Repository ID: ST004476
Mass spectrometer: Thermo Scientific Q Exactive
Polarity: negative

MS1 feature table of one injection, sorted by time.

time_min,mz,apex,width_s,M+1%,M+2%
1.03,260.017,2.1e5,7,-,-
1.05,146.063,2.1e5,9,-,-
1.05,224.040,7.0e5,9,-,-
1.16,302.018,2.6e5,23,-,-
1.17,198.954,3.6e5,35,-,-
1.32,250.981,1.3e5,34,-,-
1.33,105.960,2.6e5,48,-,-
1.33,165.020,2.2e5,47,9,-
1.33,276.931,2.9e5,39,-,-
1.33,195.906,2.7e5,44,-,-
1.33,236.953,2.4e5,47,-,-
1.33,272.883,2.1e5,42,-,-
1.34,208.934,7.5e5,36,-,-
1.34,210.931,2.9e5,36,-,-
1.34,336.898,2.3e5,42,-,-
1.34,166.016,2.2e5,48,9,-
1.34,232.979,1.8e5,43,-,-
1.34,300.968,1.5e5,41,-,-
1.34,114.934,1.4e5,50,-,-
1.34,254.961,1.3e5,43,-,-
1.35,196.994,4.1e5,43,-,-
1.35,100.986,3.6e5,32,-,-
1.35,154.947,3.6e5,44,-,-
1.35,144.975,2.4e5,32,-,-
1.35,119.976,2.1e5,63,-,-
1.35,173.957,1.4e5,44,15,-
1.35,114.936,1.4e5,31,-,-
1.35,159.009,1.1e5,43,-,-
1.35,80.917,1.1e5,70,-,-
1.36,258.921,2.0e5,44,-,-
1.36,162.960,1.5e5,44,-,-
1.37,101.981,1.2e5,13,-,-
1.38,146.966,5.9e5,2,-,-
1.38,235.953,5.2e5,18,-,-
1.38,144.045,5.8e5,71,-,-
1.39,103.015,2.3e5,4,-,-
1.39,85.004,1.7e5,4,-,-
1.41,114.926,1.4e5,10,-,-
1.41,74.024,1.4e5,34,-,-
1.41,72.993,1.1e5,42,-,-
1.43,122.025,2.1e5,59,-,-
1.44,232.924,1.1e5,43,-,-
1.45,111.009,1.6e5,58,-,-
1.46,130.087,3.2e5,37,-,-
1.46,116.072,1.7e5,37,-,-
1.47,234.098,1.5e5,29,-,-
1.48,88.004,1.6e5,59,-,-
1.53,128.035,1.1e5,58,-,-
1.60,179.038,6.0e5,20,-,-
1.72,118.918,2.1e5,32,-,-
1.73,116.973,1.3e5,20,-,-
1.74,135.051,4.3e5,35,-,-
1.74,99.009,1.3e5,54,-,-
1.77,111.020,1.1e5,57,-,-
1.78,71.013,2.4e5,59,-,-
1.78,112.999,1.2e5,42,-,-
1.79,92.975,3.4e5,45,-,-
1.79,94.972,1.4e5,42,-,-
1.80,100.004,3.3e5,72,-,-
1.85,498.930,1.8e5,8,-,-
1.85,179.038,4.9e5,5,-,-
1.88,273.127,3.2e5,10,-,-
1.88,259.111,1.6e5,10,-,-
1.89,100.946,9.3e5,11,-,-
1.89,489.277,4.1e5,15,-,-
1.91,259.064,3.8e5,12,12,-
1.91,148.952,1.6e5,14,-,-
1.92,490.281,1.3e5,14,-,-
1.92,321.044,2.3e5,12,20,-
1.92,243.069,2.2e5,9,14,-
1.92,671.107,2.1e5,9,-,-
1.93,293.179,5.1e5,8,14,-
1.93,305.049,4.9e5,10,18,-
1.93,294.982,1.4e5,10,-,-
1.93,309.174,7.1e5,8,19,-
1.93,295.111,2.6e5,9,-,-
1.93,337.205,1.8e5,8,17,-
1.94,217.976,2.1e5,10,-,-
1.94,381.231,1.1e5,9,-,-
1.95,267.144,1.2e5,8,-,-
1.96,266.151,3.1e5,9,-,-
1.96,215.002,1.1e5,10,-,-
1.96,353.200,4.4e5,11,18,-
1.96,607.094,3.3e5,10,21,-
1.96,543.082,3.0e5,9,17,-
1.97,281.124,2.0e5,7,-,-
1.97,168.989,1.3e5,8,-,-
1.97,187.007,2.8e5,10,-,-
1.97,397.226,1.5e5,8,27,-
1.98,479.069,2.6e5,9,-,-
1.98,281.059,2.1e5,6,25,-
1.99,250.145,6.2e5,9,16,-
1.99,239.997,1.8e5,19,-,-
1.99,493.085,1.4e5,10,-,-
2.00,313.164,1.4e5,9,-,-
2.00,429.073,1.1e5,7,-,-
2.00,316.117,1.3e5,9,-,-
2.00,249.149,1.1e5,7,-,-
2.01,283.110,2.2e5,8,-,-
2.02,296.065,1.6e5,9,31,-
2.03,315.137,3.3e5,8,-,-
2.03,183.005,2.4e5,11,-,-
2.03,230.997,1.6e5,10,-,-
2.03,535.284,1.3e5,12,-,-
2.03,162.982,1.2e5,7,-,-
2.03,319.231,3.0e5,9,-,-
2.03,182.009,1.6e5,11,-,-
2.04,841.501,7.6e5,8,52,20
2.04,308.119,1.4e5,9,36,-
2.04,839.486,4.3e5,8,54,-
2.04,819.514,1.2e5,7,40,-
2.05,817.502,3.7e5,7,-,-
2.05,293.196,2.7e5,8,-,-
2.05,314.975,7.9e5,13,13,9
2.05,306.219,2.8e5,8,-,-
2.06,246.075,1.8e5,7,24,-
2.06,229.958,1.7e5,10,-,-
2.06,339.184,3.6e5,7,-,-
2.06,818.505,1.9e5,7,-,-
2.06,296.119,1.5e5,6,-,-
2.06,341.180,1.1e5,10,-,-
2.07,179.038,6.9e5,14,-,-
2.07,79.956,1.7e5,9,-,-
2.08,230.013,7.3e5,9,9,5
2.08,134.007,1.1e5,9,-,-
2.08,300.638,2.5e5,5,34,-
2.09,267.008,2.2e5,7,-,-
2.09,434.237,1.5e5,6,-,-
2.09,293.620,1.1e5,3,40,-
2.10,293.630,6.8e5,5,-,-
2.10,297.127,1.2e5,9,-,-
2.10,249.153,1.2e5,6,-,-
2.11,432.221,5.8e5,7,27,-
2.11,217.017,2.4e5,8,-,-
2.11,284.606,1.5e5,6,-,-
2.11,268.997,1.2e5,9,-,-
2.11,285.614,9.1e5,6,29,-
2.11,239.013,4.8e5,7,10,-
2.11,294.131,2.2e5,5,-,-
2.11,259.969,2.0e5,8,-,-
2.11,287.619,1.4e5,5,47,-
2.11,305.179,1.1e5,8,-,-
2.12,188.905,2.9e5,16,-,-
2.13,247.083,2.7e5,6,-,-
2.13,280.612,2.3e5,6,-,-
2.14,203.002,4.0e5,6,-,-
2.14,290.083,3.7e5,5,28,-
2.14,356.190,1.5e5,6,-,-
2.14,291.164,5.4e5,6,16,-
2.14,280.622,5.0e5,5,35,-
2.14,309.624,1.5e5,5,43,-
2.15,239.129,1.9e5,7,-,-
2.16,255.088,1.2e5,4,-,-
2.16,248.582,3.6e5,6,-,-
2.16,354.174,1.4e5,5,24,-
2.16,497.167,1.2e5,5,-,-
2.17,277.598,1.3e5,5,29,-
2.18,299.612,1.7e5,7,-,-
2.18,207.012,1.1e5,6,-,-
2.18,300.619,4.8e5,8,41,-
2.18,241.072,2.2e5,5,30,-
2.18,334.902,1.4e5,9,-,-
2.18,249.077,1.1e5,4,-,-
2.18,336.899,1.1e5,12,-,-
2.19,281.575,1.6e5,5,-,-
2.19,475.181,3.8e5,7,24,-
2.19,332.905,1.1e5,8,-,-
2.20,307.627,1.1e5,11,-,-
2.22,273.134,1.6e5,9,-,-
2.22,199.007,1.5e5,5,-,-
2.22,185.028,1.4e5,6,-,-
2.22,324.114,1.3e5,9,-,-
2.22,473.282,5.2e5,1,31,-
2.22,489.277,1.7e5,2,-,-
2.22,793.502,1.6e5,6,45,-
2.22,471.149,1.1e5,6,-,-
2.22,313.238,1.1e5,6,-,-
2.23,82.954,2.8e5,8,-,-
2.23,307.195,2.5e5,6,-,-
2.23,84.951,1.1e5,6,-,-
2.23,308.635,2.4e5,6,34,-
2.24,271.228,1.6e5,5,-,-
2.24,795.517,1.2e5,6,-,-
2.24,772.516,1.2e5,5,-,-
2.24,311.106,1.8e5,6,30,-
2.25,137.024,6.6e5,6,-,-
2.25,293.179,8.5e5,5,15,-
2.25,277.145,1.7e5,5,-,-
2.25,325.311,1.3e5,7,-,-
2.25,423.220,1.3e5,4,-,-
2.26,473.165,8.9e5,5,24,-
2.26,93.035,2.0e5,7,-,-
2.26,339.327,2.0e5,5,24,-
2.26,115.004,1.5e5,10,-,-
2.26,743.486,1.3e5,5,49,-
2.26,160.914,1.1e5,5,-,-
2.26,363.327,3.5e5,5,31,-
2.26,337.311,2.6e5,6,-,-
2.26,396.348,2.1e5,6,-,-
2.26,527.268,1.8e5,6,-,-
